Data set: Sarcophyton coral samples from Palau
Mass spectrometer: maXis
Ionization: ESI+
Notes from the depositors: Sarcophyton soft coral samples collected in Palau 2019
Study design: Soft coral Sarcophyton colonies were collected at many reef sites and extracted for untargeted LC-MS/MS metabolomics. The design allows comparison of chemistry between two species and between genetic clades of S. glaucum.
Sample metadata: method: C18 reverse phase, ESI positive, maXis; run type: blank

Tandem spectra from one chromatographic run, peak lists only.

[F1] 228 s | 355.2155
>25%: m/z 355.2159
<5%: m/z 160.9025 206.9085

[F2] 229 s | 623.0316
>25%: m/z 477.9852 540.0046 558.0158 623.0320
5-25%: m/z 289.9310 331.9444 351.9513 393.9637 413.9709 415.9658 455.9830 457.9816 475.9895 541.0058

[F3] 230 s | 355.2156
>25%: m/z 355.2148
<5%: m/z 119.0547 162.8993 312.9016

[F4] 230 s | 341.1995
>25%: m/z 339.1815 341.1975
5-25%: m/z 95.0587 107.0579 109.0388 133.0780 145.0835 149.0744 170.0860 177.1456 187.0900 244.8995 267.1939 285.2080

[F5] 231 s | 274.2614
>25%: m/z 274.2616
5-25%: m/z 88.0492 106.0601 158.9070 256.2491
<5%: m/z 84.9309 93.0421 102.0633 105.0427 176.9212 192.9190 194.9312 232.9534 254.2338

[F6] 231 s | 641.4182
>25%: m/z 325.2036 327.2203 339.1848 341.1985 342.2043
5-25%: m/z 264.2576 323.1884 326.2100 340.1923 343.2139 357.1982 500.4798 502.4903 518.4912

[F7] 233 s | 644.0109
>25%: m/z 325.2032 327.2198 339.1836 341.2007 342.2035 520.5052
5-25%: m/z 264.2554 280.2497 326.2075 328.2227 343.2155 502.4977 503.4989 644.0159

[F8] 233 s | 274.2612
>25%: m/z 274.2618
5-25%: m/z 82.9945 88.0454 102.0626 134.0871 176.0385 254.2355 256.2495
<5%: m/z 93.0402 98.8742 98.9607 167.0672 174.1182 257.2569

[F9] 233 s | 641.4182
>25%: m/z 325.2036 327.2202 339.1848 341.1992
5-25%: m/z 264.2531 323.1851 326.2059 328.2218 340.1854 342.2016 500.4802 502.4917 518.4908 520.5061

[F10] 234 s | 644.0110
>25%: m/z 325.2052 327.2196 339.1820 341.1994 520.5026 644.0107
5-25%: m/z 264.2571 326.2065 327.1833 328.2257 342.2039 343.2205 502.4979 518.4916

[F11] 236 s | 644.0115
>25%: m/z 325.2026 327.2184 339.1838 341.1992
5-25%: m/z 264.2546 280.2565 326.2113 328.2201 342.2021 343.2134 502.4920 503.5017 520.5057 644.0105

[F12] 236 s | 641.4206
>25%: m/z 325.2033 327.2180 339.1830 341.1986
5-25%: m/z 262.2422 323.1875 326.2052 328.2276 342.2051 343.2192 500.4849 502.4933 518.4953 520.5099

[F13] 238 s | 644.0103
>25%: m/z 325.2032 326.2075 327.2177 339.1839 341.1984 502.4910 520.5037
5-25%: m/z 264.2534 328.2253 342.2009 343.2127 503.4996 521.5046 644.0135

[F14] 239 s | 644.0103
>25%: m/z 325.2049 327.2185 341.1991 343.2137 502.4916
5-25%: m/z 264.2535 280.2545 326.2098 339.1839 340.1855 342.2041 518.4901 520.5037 644.0163

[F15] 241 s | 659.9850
>25%: m/z 341.1989 343.2144 355.2159 356.2203
5-25%: m/z 325.2069 327.2200 339.1943 340.1853 342.2025 356.1870 357.1961 357.2236 358.1993 359.2135

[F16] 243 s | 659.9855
>25%: m/z 341.2005 342.2035 343.2143 355.2171 356.2182
5-25%: m/z 325.2057 339.1806 340.1864 344.2090 345.2341 355.1774 357.1947 358.2008 359.2151

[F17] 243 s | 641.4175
>25%: m/z 325.2040 327.2191 339.1841 341.1989 502.4919
5-25%: m/z 262.2416 264.2550 323.1875 326.2083 328.2194 342.2057 500.4819 518.4930 520.5054

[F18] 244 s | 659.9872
>25%: m/z 341.1980 343.2141 355.2154
5-25%: m/z 339.1845 342.2041 344.2171 345.2293 356.1827 356.2220 357.1935 359.2491
<5%: m/z 325.2049 340.1821 387.1736

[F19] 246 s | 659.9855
>25%: m/z 341.2000 343.2154 355.2158
5-25%: m/z 327.2195 339.1843 340.1916 342.2028 344.2194 355.1808 356.2202 357.2029 359.2144
<5%: m/z 325.2029 345.1972

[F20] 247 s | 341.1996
>25%: m/z 341.2020
5-25%: m/z 95.0233 105.0416 143.0649 169.0799 173.1087 177.1439 180.0779 185.1136 188.8995 227.1644 267.1948 285.2075 339.1775

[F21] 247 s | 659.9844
>25%: m/z 341.1995 355.2151
5-25%: m/z 325.2010 339.1860 340.1889 342.2056 343.2138 344.2271 345.2315 355.1832 356.2177 357.1564 357.1984 359.2121

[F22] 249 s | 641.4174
>25%: m/z 325.2045 327.2184 339.1863 341.1997
5-25%: m/z 264.2537 323.1881 326.2079 327.1868 328.2192 342.2038 343.2138 359.1838 502.4958 520.5076

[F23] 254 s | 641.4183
>25%: m/z 325.2055 326.2083 327.2209 339.1825 341.2006 502.4955
5-25%: m/z 264.2544 280.2532 323.1890 340.1833 343.2145 355.2134 518.4965 520.5046

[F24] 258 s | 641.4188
>25%: m/z 325.2032 327.2208 339.1852 341.2005 342.2048 502.4924
5-25%: m/z 262.2388 264.2537 323.1883 326.2084 340.1849 343.2123 518.4922 520.5021

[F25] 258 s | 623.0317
>25%: m/z 477.9861 540.0042 558.0157 623.0319
5-25%: m/z 289.9309 331.9447 351.9521 393.9637 413.9710 415.9671 455.9831 457.9777 475.9897 541.0086

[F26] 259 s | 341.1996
>25%: m/z 341.1984
5-25%: m/z 95.0588 108.9971 121.0751 134.8980 159.0955 163.0870 169.0826 175.1297 177.1485 185.1115 188.9006 265.1859 339.1911

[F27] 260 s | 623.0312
>25%: m/z 477.9858 540.0036 558.0153 623.0323
5-25%: m/z 289.9311 331.9443 351.9514 393.9639 413.9721 415.9666 455.9831 475.9899 541.0070
<5%: m/z 291.9290

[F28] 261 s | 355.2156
>25%: m/z 355.2156
<5%: m/z 250.9276 311.8095

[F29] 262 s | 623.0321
>25%: m/z 477.9851 540.0040 558.0140 623.0320
5-25%: m/z 289.9316 331.9447 351.9526 393.9644 413.9715 415.9659 455.9821 457.9793 475.9900 541.0067

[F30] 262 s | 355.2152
>25%: m/z 355.2161
<5%: m/z 90.9499 109.0754 119.0597 121.0770 149.1102 353.1635

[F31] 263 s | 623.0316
>25%: m/z 477.9853 540.0034 558.0150 623.0313
5-25%: m/z 331.9445 351.9523 393.9648 413.9716 415.9664 455.9818 475.9910 541.0081
<5%: m/z 289.9317 457.9803

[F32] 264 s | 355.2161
>25%: m/z 355.2145
<5%: m/z 117.0446 131.0619 150.9155 162.8903 182.9932 187.0950

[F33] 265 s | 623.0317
>25%: m/z 477.9848 540.0046 623.0319
5-25%: m/z 331.9439 351.9515 393.9639 413.9720 415.9666 455.9829 475.9901 541.0068 558.0154
<5%: m/z 287.9345 457.9771

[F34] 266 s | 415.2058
>25%: m/z 119.0606
5-25%: m/z 107.0590 120.0646 135.0572
<5%: m/z 91.0268 93.0440 103.0281 117.0453 133.0416 136.0595 157.0798 355.2131

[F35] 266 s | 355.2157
>25%: m/z 355.2159
<5%: m/z 84.9285 90.9493 149.0713 237.1060

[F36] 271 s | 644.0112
>25%: m/z 264.2558 325.2037 327.2191 328.2216 339.1827 341.2005 502.4947 520.5059 521.5123
5-25%: m/z 280.2548 326.2098 342.2023 518.4897 644.0161

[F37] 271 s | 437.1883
>25%: m/z 437.1887
5-25%: m/z 208.9957 303.1078 305.1688 341.1727 359.1810 379.1422
<5%: m/z 279.0805

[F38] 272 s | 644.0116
>25%: m/z 264.2566 325.2026 327.2187 339.1851 341.1996 342.2034 502.4958 520.5086
5-25%: m/z 280.2510 326.2104 328.2267 343.2132 503.4968 518.4923

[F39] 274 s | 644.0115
>25%: m/z 264.2550 325.2045 326.2061 327.2190 339.1871 341.1984 342.2049 502.4932 503.4983 520.5040 644.0059
5-25%: m/z 280.2534 343.2150 500.4767

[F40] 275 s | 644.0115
>25%: m/z 264.2569 325.2032 326.2072 327.2191 328.2226 339.1835 341.1990 342.2008 502.4946 520.5074 644.0090
5-25%: m/z 280.2516 503.4981 521.5095

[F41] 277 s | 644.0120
>25%: m/z 264.2538 280.2528 325.2047 327.2185 328.2205 339.1843 341.1981 502.4963 503.5035 520.5037 521.5130
5-25%: m/z 342.2061 500.4881 518.4901

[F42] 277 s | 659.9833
>25%: m/z 341.1994 342.2042 355.2156
5-25%: m/z 325.2022 338.0959 339.1837 340.1870 343.2130 344.2176 345.2315 355.1819 356.2218 357.2002 359.1994

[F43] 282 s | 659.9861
>25%: m/z 341.1985 342.2036 355.2157
5-25%: m/z 339.1846 343.2168 344.2149 356.2198 357.1971
<5%: m/z 324.8842 325.2048 327.2190 340.1912 358.2008 359.2083

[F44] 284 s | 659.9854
>25%: m/z 341.1987 355.2142
5-25%: m/z 339.1840 342.2025 343.1805 343.2106 356.2169 357.1980 358.1999 359.2072
<5%: m/z 207.9866 327.2193 345.1160 345.2400

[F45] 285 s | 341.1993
>25%: m/z 341.1984
5-25%: m/z 93.0394 121.0791 131.0614 133.0778 143.0624 145.0761 149.0759 171.0952 177.1464 227.1617 270.9396 285.2086 339.1842

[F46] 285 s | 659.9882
>25%: m/z 341.1995 343.2142 355.2160
5-25%: m/z 262.9098 325.2007 339.1838 340.1800 342.2025 344.2159 345.2304 356.2171 357.1962 359.2143
<5%: m/z 353.1577

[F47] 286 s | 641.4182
>25%: m/z 264.2531 325.2051 327.2199 339.1826 341.2005 502.4984 520.5054
5-25%: m/z 323.1873 326.2079 328.2197 343.2103 355.2192 500.4756 518.4877

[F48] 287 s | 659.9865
>25%: m/z 341.1993 355.2164
5-25%: m/z 207.9840 327.2188 339.1871 340.1817 342.2032 343.1785 343.2164 355.1804 356.2187 357.1971
<5%: m/z 288.9080 356.1784

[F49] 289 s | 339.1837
>25%: m/z 339.1837
5-25%: m/z 84.9293 105.0412 109.0390 130.0289 149.0722 160.9006 181.9677 195.0854 202.9293 214.1161 215.0530 223.1179

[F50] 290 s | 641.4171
>25%: m/z 325.2045 326.2089 327.2191 339.1844 341.1996
5-25%: m/z 264.2563 323.1880 328.2241 340.1878 357.2003 500.4765 502.4962 518.4858 520.5089

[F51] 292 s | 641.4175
>25%: m/z 264.2560 280.2506 325.2050 326.2071 327.2183 339.1821 341.2000 502.4947 520.5086
5-25%: m/z 323.1872 328.2235 342.2006 500.4871 518.4918

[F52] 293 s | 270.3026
>25%: m/z 186.2032 270.3026
<5%: m/z 93.0422 102.1003 105.0429 107.0597 119.0596 132.9057 147.0949 171.0955 184.1874 187.2031 188.8998 227.1623

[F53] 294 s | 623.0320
>25%: m/z 477.9854 540.0041 558.0140 623.0317
5-25%: m/z 289.9313 331.9454 351.9508 393.9643 413.9717 415.9667 455.9825 457.9785 475.9906 541.0057

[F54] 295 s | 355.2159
>25%: m/z 355.2159
<5%: m/z 123.0917 224.9316

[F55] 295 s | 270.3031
>25%: m/z 186.2030 270.3025
<5%: m/z 84.9300 85.0714 102.0996 105.0429 119.0596 143.0607 145.0802 159.0961 184.1871 187.2073 200.1349 268.1991

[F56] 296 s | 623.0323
>25%: m/z 477.9857 540.0042 558.0142 623.0323
5-25%: m/z 331.9443 351.9514 393.9634 413.9705 415.9656 455.9828 475.9896 541.0063
<5%: m/z 289.9303 457.9781

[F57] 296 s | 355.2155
>25%: m/z 355.2152
<5%: m/z 95.0573 132.9038 148.0663 175.0887 180.0756

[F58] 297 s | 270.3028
>25%: m/z 186.2029 270.3027
<5%: m/z 84.9329 93.0410 102.1010 105.0401 121.0744 131.0603 133.0797 145.0770 159.0957 161.1101 184.1882 187.2077

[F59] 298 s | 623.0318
>25%: m/z 477.9849 540.0042 558.0156 623.0314
5-25%: m/z 269.9247 289.9313 331.9439 351.9526 393.9635 413.9703 415.9670 455.9842 475.9890 541.0069

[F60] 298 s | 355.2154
>25%: m/z 355.2156
<5%: m/z 95.0555 133.0808 225.1493 297.1357 312.9019 353.1758
